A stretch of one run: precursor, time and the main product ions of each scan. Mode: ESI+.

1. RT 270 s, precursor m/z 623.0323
269.9230 <4>, 289.9309 <6>, 291.9260 <4>, 331.9431 <11>, 351.9521 <8>, 353.9484 <4>, 393.9637 <22>, 395.9599 <4>, 413.9706 <12>, 415.9667 <12>, 455.9824 <17>, 457.9778 <6>, 475.9895 <20>, 477.9854 <34>, 540.0044 <95>, 541.0067 <9>, 558.0153 <29>, 623.0319 <100>

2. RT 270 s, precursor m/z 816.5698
141.0667 <43>, 167.0850 <38>, 193.1031 <39>, 199.1145 <7>, 219.1211 <21>, 225.1315 <9>, 245.1390 <6>, 280.1601 <100>, 281.1631 <19>, 282.1586 <6>, 300.1680 <9>, 306.1777 <68>, 307.1805 <17>, 326.1841 <17>, 332.1945 <67>, 333.1964 <16>, 352.2005 <6>, 358.2121 <31>, 359.2163 <9>, 384.2277 <15>, 410.2468 <6>, 560.3561 <9>, 592.3800 <11>, 593.3851 <6>, 624.4080 <8>, 656.4364 <5>, 784.5435 <5>, 816.5722 <6>

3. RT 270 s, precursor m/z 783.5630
402.3284 <1>, 783.5622 <100>

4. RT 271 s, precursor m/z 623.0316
125.9650 <4>, 269.9240 <5>, 287.9347 <4>, 289.9309 <7>, 290.9160 <5>, 291.9274 <4>, 329.9491 <4>, 331.9439 <12>, 351.9514 <8>, 353.9466 <4>, 373.9571 <4>, 393.9635 <23>, 395.9590 <4>, 413.9709 <15>, 415.9669 <14>, 455.9833 <19>, 457.9789 <5>, 475.9899 <21>, 477.9850 <36>, 478.9846 <4>, 540.0042 <92>, 541.0062 <11>, 558.0145 <29>, 623.0317 <100>

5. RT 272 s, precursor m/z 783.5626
402.3246 <2>, 403.3313 <1>, 404.2852 <1>, 422.2992 <3>, 423.3020 <1>, 783.5635 <100>

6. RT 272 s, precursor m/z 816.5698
141.0669 <41>, 167.0847 <41>, 187.0930 <6>, 193.1026 <36>, 194.1058 <6>, 199.1130 <8>, 219.1206 <20>, 225.1312 <7>, 245.1389 <6>, 280.1601 <100>, 281.1621 <20>, 282.1578 <6>, 300.1668 <11>, 306.1777 <66>, 307.1797 <13>, 326.1836 <13>, 327.1872 <5>, 332.1937 <68>, 333.1979 <16>, 352.2006 <5>, 358.2115 <32>, 359.2133 <8>, 384.2282 <17>, 385.2335 <5>, 528.3279 <6>, 560.3556 <7>, 592.3817 <11>, 624.4051 <5>

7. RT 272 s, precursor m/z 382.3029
100.0825 <2>, 117.0426 <2>, 131.0612 <2>, 133.0750 <4>, 143.0615 <3>, 159.0943 <15>, 160.0977 <2>, 173.1113 <10>, 185.1121 <3>, 223.1299 <2>, 255.1980 <2>, 300.2203 <38>, 301.2234 <7>, 382.3029 <100>

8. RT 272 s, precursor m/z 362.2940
115.0269 <11>, 117.0425 <44>, 121.0720 <5>, 129.0434 <6>, 143.0250 <8>, 167.0668 <6>, 205.0826 <10>, 229.0909 <7>, 247.0942 <17>, 332.2819 <9>, 360.1355 <7>, 360.3540 <5>, 362.2948 <100>

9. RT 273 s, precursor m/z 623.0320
125.9654 <4>, 269.9238 <4>, 289.9306 <6>, 291.9272 <4>, 329.9490 <4>, 331.9442 <11>, 351.9510 <8>, 353.9485 <4>, 373.9568 <4>, 393.9633 <22>, 395.9589 <4>, 413.9709 <14>, 415.9665 <14>, 455.9824 <19>, 457.9788 <6>, 475.9895 <19>, 477.9857 <35>, 478.9808 <4>, 540.0037 <92>, 541.0063 <9>, 558.0152 <31>, 623.0314 <100>

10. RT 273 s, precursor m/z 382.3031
117.0426 <2>, 131.0594 <2>, 133.0761 <4>, 143.0613 <2>, 159.0942 <15>, 173.1115 <10>, 185.1118 <4>, 223.1313 <1>, 300.2204 <35>, 301.2238 <7>, 382.3027 <100>

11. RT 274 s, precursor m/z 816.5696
141.0667 <50>, 167.0849 <38>, 193.1029 <41>, 199.1144 <7>, 219.1204 <21>, 225.1319 <9>, 245.1385 <10>, 251.1497 <7>, 280.1603 <100>, 281.1641 <19>, 282.1583 <6>, 300.1667 <9>, 306.1769 <63>, 307.1813 <14>, 308.1770 <5>, 326.1835 <18>, 332.1941 <56>, 333.1970 <17>, 358.2128 <29>, 359.2141 <6>, 384.2275 <18>, 438.2586 <6>, 560.3515 <8>, 592.3809 <8>, 624.4084 <7>, 656.4354 <5>, 784.5380 <6>, 816.5733 <5>

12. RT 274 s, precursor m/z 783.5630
400.2753 <1>, 402.3280 <8>, 403.3327 <2>, 404.2856 <13>, 405.2889 <4>, 422.2969 <26>, 423.2993 <6>, 783.5629 <100>

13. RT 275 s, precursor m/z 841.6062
383.2493 <1>, 464.2947 <2>, 465.2941 <1>, 838.5525 <3>, 839.4735 <1>, 839.5541 <2>, 841.6055 <100>

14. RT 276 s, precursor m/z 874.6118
141.0671 <52>, 167.0847 <55>, 193.1039 <43>, 194.1080 <7>, 199.1159 <7>, 219.1219 <27>, 225.1316 <11>, 245.1384 <15>, 251.1503 <7>, 280.1605 <100>, 281.1628 <19>, 306.1775 <86>, 307.1801 <15>, 326.1834 <18>, 332.1946 <82>, 333.1972 <25>, 352.2020 <8>, 358.2127 <38>, 359.2148 <13>, 364.2205 <7>, 384.2290 <25>, 410.2460 <12>, 416.2560 <9>, 618.3976 <13>, 650.4244 <10>, 682.4533 <9>, 842.5807 <10>, 874.6143 <7>

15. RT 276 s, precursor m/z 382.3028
117.0423 <3>, 131.0602 <2>, 133.0766 <5>, 143.0613 <3>, 159.0939 <16>, 160.0981 <2>, 173.1115 <12>, 174.1142 <2>, 185.1125 <4>, 213.1467 <2>, 223.1316 <3>, 255.1958 <2>, 300.2202 <39>, 301.2245 <8>, 364.3475 <2>, 382.3025 <100>

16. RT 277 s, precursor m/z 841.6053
383.2483 <1>, 464.2935 <2>, 841.6050 <100>

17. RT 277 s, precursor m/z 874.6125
141.0663 <62>, 167.0851 <51>, 193.1028 <57>, 199.1163 <7>, 219.1206 <32>, 225.1329 <9>, 245.1380 <16>, 251.1508 <11>, 277.1659 <7>, 280.1598 <100>, 281.1635 <17>, 300.1643 <7>, 306.1771 <77>, 307.1816 <14>, 326.1828 <18>, 332.1938 <82>, 333.1982 <20>, 352.1990 <9>, 358.2104 <45>, 359.2129 <11>, 364.2215 <7>, 384.2281 <28>, 410.2435 <11>, 586.3718 <8>, 618.3945 <11>, 650.4228 <7>, 682.4528 <9>, 874.6152 <10>

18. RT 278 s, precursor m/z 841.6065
841.6052 <100>

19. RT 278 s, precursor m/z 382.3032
117.0432 <3>, 131.0603 <2>, 133.0769 <3>, 143.0615 <3>, 159.0946 <16>, 160.0978 <2>, 173.1113 <10>, 185.1126 <3>, 199.1296 <2>, 223.1310 <2>, 255.1960 <2>, 300.2205 <37>, 301.2238 <7>, 382.3027 <100>

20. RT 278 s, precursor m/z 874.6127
141.0666 <48>, 167.0852 <40>, 193.1032 <43>, 194.1058 <6>, 199.1146 <7>, 219.1205 <21>, 225.1316 <9>, 245.1386 <10>, 277.1669 <9>, 280.1602 <100>, 281.1628 <20>, 300.1664 <8>, 306.1775 <63>, 307.1799 <14>, 326.1842 <13>, 332.1939 <70>, 333.1972 <22>, 352.2009 <9>, 358.2115 <36>, 359.2142 <13>, 384.2281 <25>, 385.2323 <8>, 410.2439 <9>, 586.3712 <6>, 618.3987 <8>, 650.4282 <8>, 682.4495 <7>, 874.6151 <8>

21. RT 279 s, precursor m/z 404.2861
72.0105 <8>, 105.0400 <29>, 131.0606 <7>, 133.0779 <9>, 141.0672 <8>, 145.0777 <10>, 147.0567 <11>, 163.0551 <9>, 238.1109 <9>, 249.1141 <24>, 250.1128 <8>, 297.2065 <7>, 308.2837 <20>, 327.1629 <12>, 328.1684 <8>, 334.3005 <23>, 366.3308 <9>, 402.2419 <9>, 402.3279 <60>, 404.2837 <100>

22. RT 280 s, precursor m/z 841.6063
841.6055 <100>

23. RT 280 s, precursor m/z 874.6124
141.0661 <54>, 167.0848 <36>, 168.0881 <7>, 193.1030 <45>, 199.1142 <6>, 219.1209 <23>, 225.1308 <8>, 245.1361 <9>, 277.1673 <6>, 280.1600 <100>, 281.1624 <14>, 282.1579 <6>, 300.1643 <7>, 306.1767 <66>, 307.1815 <15>, 326.1834 <15>, 332.1940 <71>, 333.1979 <17>, 358.2119 <33>, 359.2155 <11>, 384.2271 <23>, 385.2299 <6>, 410.2455 <8>, 416.2571 <6>, 586.3718 <7>, 618.3958 <7>, 650.4198 <8>, 874.6105 <7>

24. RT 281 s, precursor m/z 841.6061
841.4764 <1>, 841.6052 <100>

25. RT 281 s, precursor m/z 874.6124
141.0665 <58>, 167.0849 <50>, 193.1033 <45>, 194.1058 <7>, 199.1142 <9>, 219.1213 <18>, 225.1318 <9>, 245.1377 <11>, 277.1674 <7>, 280.1603 <100>, 281.1631 <17>, 300.1679 <9>, 306.1777 <70>, 307.1816 <15>, 326.1828 <14>, 332.1940 <74>, 333.1972 <14>, 352.1997 <11>, 358.2116 <41>, 359.2156 <10>, 364.2204 <7>, 384.2279 <26>, 385.2290 <8>, 390.2386 <7>, 410.2434 <11>, 650.4207 <11>, 682.4470 <7>, 874.6118 <9>

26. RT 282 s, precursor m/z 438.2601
100.0835 <13>, 105.0429 <4>, 114.0988 <5>, 117.0453 <5>, 133.0749 <5>, 141.0672 <5>, 167.9732 <11>, 235.1217 <5>, 270.0259 <9>, 280.1597 <5>, 349.1523 <4>, 438.2598 <100>

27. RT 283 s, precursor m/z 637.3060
147.0926 <11>, 239.0310 <5>, 337.0134 <36>, 338.0172 <5>, 393.0793 <39>, 394.0834 <7>, 469.1110 <8>, 525.1784 <46>, 526.1810 <14>, 581.2418 <100>, 582.2452 <36>, 583.2473 <6>, 637.3054 <30>

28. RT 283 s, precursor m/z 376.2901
72.0108 <14>, 83.0546 <5>, 95.0568 <10>, 109.0741 <5>, 114.0634 <6>, 117.0435 <5>, 128.0810 <12>, 133.0750 <4>, 142.0988 <11>, 156.1161 <8>, 170.1309 <6>, 182.1344 <5>, 184.1495 <6>, 196.1507 <5>, 198.1652 <7>, 226.2006 <5>, 308.2828 <100>, 309.2859 <23>, 340.3125 <51>, 341.3172 <8>, 344.2612 <11>

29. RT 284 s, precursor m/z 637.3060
147.0932 <8>, 239.0318 <5>, 337.0138 <37>, 393.0797 <41>, 394.0849 <7>, 469.1117 <8>, 525.1769 <40>, 526.1818 <11>, 581.2422 <100>, 582.2448 <36>, 583.2482 <6>, 637.3062 <30>

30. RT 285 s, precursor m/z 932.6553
141.0669 <58>, 167.0853 <59>, 187.0922 <9>, 193.1030 <59>, 194.1054 <9>, 199.1140 <11>, 219.1199 <34>, 225.1323 <10>, 245.1371 <11>, 251.1512 <13>, 277.1672 <8>, 280.1596 <100>, 281.1624 <21>, 282.1640 <11>, 300.1654 <8>, 306.1767 <59>, 307.1822 <18>, 326.1864 <17>, 332.1944 <83>, 333.1972 <16>, 352.2038 <14>, 358.2111 <48>, 359.2148 <13>, 384.2272 <30>, 385.2282 <9>, 410.2455 <11>, 416.2535 <9>, 932.6453 <9>

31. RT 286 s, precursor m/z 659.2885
107.0552 <1>, 117.0429 <2>, 119.0238 <2>, 119.0646 <2>, 131.0224 <1>, 133.0400 <1>, 155.0621 <1>, 161.0744 <2>, 173.1138 <2>, 248.0989 <1>, 428.1717 <1>, 582.2427 <1>, 656.3895 <3>, 656.4496 <1>, 657.2609 <1>, 657.4049 <7>, 659.2885 <100>

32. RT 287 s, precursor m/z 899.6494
507.2224 <1>, 508.2287 <1>, 896.4974 <1>, 896.6251 <1>, 897.5144 <1>, 899.6476 <100>

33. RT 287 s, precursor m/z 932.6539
141.0668 <57>, 161.0721 <7>, 167.0844 <45>, 193.1032 <42>, 219.1204 <39>, 225.1302 <8>, 245.1377 <14>, 251.1493 <10>, 277.1672 <16>, 280.1599 <100>, 281.1638 <15>, 300.1664 <10>, 306.1772 <74>, 307.1798 <15>, 326.1845 <17>, 332.1943 <73>, 333.1985 <18>, 334.1882 <8>, 358.2105 <64>, 359.2106 <11>, 384.2281 <34>, 385.2319 <10>, 410.2418 <16>, 416.2562 <11>, 535.3221 <7>, 644.4089 <7>, 708.4691 <8>, 932.6575 <14>

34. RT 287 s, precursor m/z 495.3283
95.0550 <32>, 99.0137 <19>, 107.0573 <15>, 109.0740 <20>, 111.0513 <11>, 117.0424 <100>, 119.0575 <19>, 121.0747 <25>, 123.0542 <34>, 123.0903 <17>, 133.0758 <11>, 139.0518 <19>, 141.0674 <11>, 147.0926 <23>, 159.0946 <15>, 161.1104 <11>, 165.1059 <15>, 177.1071 <17>, 179.1587 <52>, 180.1614 <11>, 221.1339 <18>, 229.0827 <12>, 231.1018 <11>, 245.0823 <12>, 245.1366 <10>, 247.0984 <11>, 263.2218 <33>, 493.3232 <15>

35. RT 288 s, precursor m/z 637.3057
147.0936 <8>, 239.0313 <5>, 337.0134 <37>, 338.0175 <5>, 393.0792 <39>, 394.0833 <8>, 469.1143 <10>, 525.1773 <42>, 526.1814 <14>, 581.2413 <100>, 582.2457 <34>, 583.2465 <6>, 637.3039 <27>

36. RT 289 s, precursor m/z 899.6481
167.0859 <1>, 251.1532 <1>, 391.2684 <1>, 402.3220 <1>, 476.2528 <1>, 519.2289 <1>, 535.2158 <1>, 535.3286 <1>, 536.3262 <1>, 896.5258 <1>, 896.6495 <1>, 897.5177 <1>, 899.6477 <100>

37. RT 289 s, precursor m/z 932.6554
141.0666 <52>, 142.0704 <8>, 167.0845 <47>, 168.0893 <9>, 193.1028 <48>, 219.1210 <28>, 225.1311 <11>, 245.1390 <13>, 251.1497 <8>, 280.1596 <100>, 281.1613 <10>, 282.1572 <8>, 300.1691 <8>, 306.1777 <56>, 307.1821 <11>, 326.1812 <10>, 332.1947 <72>, 333.1977 <19>, 352.1998 <12>, 358.2119 <50>, 359.2177 <8>, 384.2252 <26>, 385.2342 <10>, 410.2468 <12>, 507.2294 <9>, 535.3270 <8>, 676.4437 <9>, 932.6526 <12>

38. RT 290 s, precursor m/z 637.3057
105.0405 <8>, 109.0729 <4>, 117.0419 <5>, 147.0930 <7>, 189.1421 <4>, 337.0136 <40>, 338.0138 <7>, 393.0794 <34>, 394.0828 <8>, 469.1193 <7>, 525.1777 <47>, 526.1768 <12>, 581.2422 <100>, 582.2465 <21>, 583.2499 <6>, 634.3951 <5>, 634.5246 <4>, 635.2557 <8>, 635.3432 <7>, 635.3966 <12>, 637.3029 <42>

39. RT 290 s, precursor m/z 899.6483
117.0443 <2>, 245.0799 <1>, 373.2646 <1>, 408.1645 <1>, 444.1413 <1>, 479.2619 <1>, 480.2730 <1>, 481.2839 <1>, 507.2224 <1>, 519.2307 <1>, 535.2328 <1>, 535.3191 <2>, 896.4211 <1>, 897.5897 <1>, 899.6498 <100>

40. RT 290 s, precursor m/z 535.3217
117.0428 <5>, 121.0746 <4>, 157.0252 <12>, 223.0448 <5>, 225.0259 <3>, 245.1049 <3>, 267.0668 <6>, 285.0009 <5>, 299.0522 <4>, 341.1109 <13>, 355.0608 <6>, 375.2806 <8>, 379.1670 <26>, 380.1692 <6>, 383.2479 <49>, 384.2519 <18>, 401.2611 <5>, 505.2568 <3>, 515.2386 <16>, 516.2464 <8>, 517.2509 <3>, 517.3110 <56>, 517.4254 <3>, 518.3154 <16>, 519.3152 <4>, 533.2491 <24>, 533.3568 <4>, 535.3222 <100>

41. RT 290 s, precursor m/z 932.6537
141.0673 <69>, 167.0859 <62>, 187.0928 <14>, 193.1041 <51>, 194.1077 <14>, 219.1202 <41>, 225.1325 <15>, 245.1366 <13>, 277.1679 <25>, 280.1611 <97>, 281.1662 <24>, 300.1686 <13>, 306.1790 <94>, 307.1802 <15>, 326.1816 <25>, 332.1941 <100>, 333.2002 <17>, 352.1997 <13>, 358.2102 <56>, 359.2157 <15>, 372.1866 <13>, 384.2257 <33>, 385.2312 <14>, 410.2482 <22>, 507.2225 <14>, 508.2278 <23>, 509.2641 <13>, 535.3210 <17>

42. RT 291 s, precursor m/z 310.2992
228.2155 <100>, 229.2191 <11>, 310.2989 <14>

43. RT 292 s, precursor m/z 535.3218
157.0243 <12>, 207.0150 <4>, 223.0472 <6>, 225.0269 <7>, 254.0648 <4>, 267.0679 <6>, 281.0362 <4>, 284.9967 <14>, 285.9941 <4>, 299.0499 <8>, 341.1113 <16>, 355.0590 <17>, 356.0575 <4>, 371.0886 <4>, 375.2747 <4>, 379.1634 <23>, 380.1677 <4>, 383.2472 <57>, 384.2523 <20>, 401.2607 <7>, 515.2408 <21>, 516.2410 <9>, 517.3097 <82>, 518.3133 <21>, 519.3143 <4>, 533.2510 <32>, 533.3364 <4>, 535.3218 <100>

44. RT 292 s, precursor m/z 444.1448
372.1886 <100>, 373.1914 <20>, 374.1911 <6>, 408.1673 <17>, 410.1581 <5>

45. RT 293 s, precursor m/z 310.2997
228.2156 <100>, 229.2191 <14>, 310.2992 <15>

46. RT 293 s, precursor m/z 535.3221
73.0161 <3>, 157.0251 <11>, 207.0147 <5>, 223.0463 <8>, 225.0262 <15>, 266.9859 <7>, 267.0692 <5>, 281.0392 <6>, 284.9965 <21>, 299.0497 <14>, 300.0502 <4>, 341.1109 <11>, 355.0594 <30>, 356.0594 <7>, 357.0614 <5>, 357.2677 <5>, 379.1652 <23>, 383.2486 <79>, 384.2513 <17>, 401.2563 <5>, 515.2430 <10>, 517.3103 <85>, 518.3144 <35>, 519.3194 <4>, 533.2474 <15>, 535.3216 <100>

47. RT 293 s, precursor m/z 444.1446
372.1879 <100>, 373.1919 <19>, 374.1874 <7>, 408.1671 <10>, 410.1631 <5>

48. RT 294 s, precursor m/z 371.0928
73.0131 <19>, 91.0261 <12>, 95.0558 <6>, 119.0580 <6>, 149.0204 <7>, 167.0335 <10>, 228.2136 <6>, 250.9541 <5>, 266.9857 <60>, 267.9847 <7>, 268.9691 <20>, 269.9655 <10>, 281.0391 <17>, 282.0407 <9>, 283.0160 <10>, 284.9975 <100>, 285.9976 <13>, 287.0003 <13>, 299.0498 <15>, 300.0497 <16>, 301.0434 <8>, 303.0068 <11>, 310.2939 <6>, 332.2789 <8>, 338.2913 <6>, 339.2960 <5>, 355.0629 <20>

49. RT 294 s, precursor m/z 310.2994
228.2157 <100>, 229.2192 <13>, 310.2989 <15>

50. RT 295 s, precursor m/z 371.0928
73.0137 <16>, 74.0150 <5>, 91.0253 <4>, 149.0221 <13>, 151.0015 <7>, 167.0341 <5>, 169.0131 <6>, 228.2167 <8>, 266.9848 <48>, 267.9846 <6>, 268.9644 <26>, 269.9674 <5>, 270.9634 <5>, 281.0347 <16>, 283.0167 <13>, 284.9974 <100>, 285.9972 <17>, 286.9949 <14>, 299.0515 <39>, 300.0489 <5>, 301.0452 <4>, 303.0091 <13>, 339.2969 <5>, 355.0555 <7>

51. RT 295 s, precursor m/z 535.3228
73.0134 <16>, 157.0253 <18>, 207.0147 <10>, 223.0469 <41>, 225.0254 <39>, 226.0274 <9>, 266.9848 <20>, 281.0373 <16>, 284.9965 <69>, 285.9980 <19>, 286.9978 <10>, 299.0501 <66>, 300.0510 <11>, 303.0126 <8>, 341.1118 <16>, 355.0606 <99>, 356.0617 <26>, 357.0615 <16>, 359.0201 <8>, 371.0942 <11>, 379.1648 <20>, 383.2482 <62>, 384.2495 <17>, 515.2407 <15>, 517.3101 <61>, 518.3154 <26>, 533.2458 <29>, 535.3204 <100>

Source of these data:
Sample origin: Moorena bouillonii
Acquired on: impact HD
Latitude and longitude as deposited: 13.65 N, 144.85 E
Setting: Guam
Material: cyanobacterial biomass
Extract: dichloromethane-methanol (2:1)
Shrimp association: nonshrimp
Study: Moorena bouillonii extracts
Accession: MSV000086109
